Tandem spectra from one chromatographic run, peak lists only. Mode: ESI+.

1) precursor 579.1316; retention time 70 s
[
164.0378   100
122.0272   35
290.1478   30
186.0198   12
146.0272   8
290.0697   5
312.0516   5
118.0322   3
]

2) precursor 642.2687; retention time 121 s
[
642.2681   100
496.1624   20
414.1567   18
624.2573   10
400.1424   7
315.0645   6
365.1273   5
397.1306   4
383.1373   4
497.1655   3
468.1678   3
480.1687   2
270.0668   2
314.0562   2
]

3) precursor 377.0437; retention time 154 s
[
313.0009   100
336.0169   54
331.0116   23
377.0438   9
314.0038   8
285.0061   6
354.0277   5
337.0201   5
294.9897   4
282.0063   3
]

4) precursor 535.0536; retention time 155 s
[
409.0223   100
282.9904   39
490.1882   38
313.0007   22
450.0489   18
410.0253   13
336.0171   9
535.0533   7
331.0121   6
421.0223   5
324.0165   4
301.0008   3
]

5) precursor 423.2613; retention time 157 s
[
305.1501   100
187.1080   44
423.2608   44
206.1179   24
306.1536   11
201.1236   10
169.0975   10
151.0869   5
102.0915   4
119.1181   3
]

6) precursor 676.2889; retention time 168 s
[
676.2891   100
659.2623   32
490.1883   21
572.1935   17
660.2651   6
544.1990   4
491.1916   4
391.0959   3
473.1609   3
658.2773   3
573.1973   3
559.2465   2
476.1733   2
590.2069   2
]

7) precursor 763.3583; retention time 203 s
[
718.2999   100
719.3026   25
572.1936   14
490.1884   10
700.2893   5
383.1387   3
]

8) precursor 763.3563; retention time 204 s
[
718.2997   100
719.3027   24
572.1937   15
490.1882   12
700.2888   7
383.1385   4
]

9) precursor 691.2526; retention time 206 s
[
572.1940   100
691.2529   48
490.1884   36
544.1989   33
473.1616   24
673.2413   22
573.1968   20
391.0949   10
491.1932   7
408.0981   7
356.0904   7
329.0955   4
375.1013   4
545.2010   4
]

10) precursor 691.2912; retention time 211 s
[
691.2894   100
572.1937   40
490.1881   33
391.0957   14
544.1990   13
473.1607   10
573.1953   9
673.2816   7
408.0990   6
590.2059   5
622.1548   5
390.0882   4
574.2459   4
329.0947   4
]

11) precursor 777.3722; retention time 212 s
[
732.3153   100
733.3182   22
572.1938   12
490.1881   9
714.3050   7
397.1539   6
414.1566   3
]

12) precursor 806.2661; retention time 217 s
[
460.0800   100
435.0960   84
561.1281   45
334.0481   44
246.1453   21
407.1010   15
352.0588   14
461.0834   10
680.2337   8
689.1876   8
806.2636   8
436.0993   8
562.1296   7
758.2466   7
]

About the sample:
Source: Streptomyces sp.
MS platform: Q Exactive
Medium: ISP-2 agar
Time: 14 days
Extract: methanol
Method: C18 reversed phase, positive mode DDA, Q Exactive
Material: culture extract
Data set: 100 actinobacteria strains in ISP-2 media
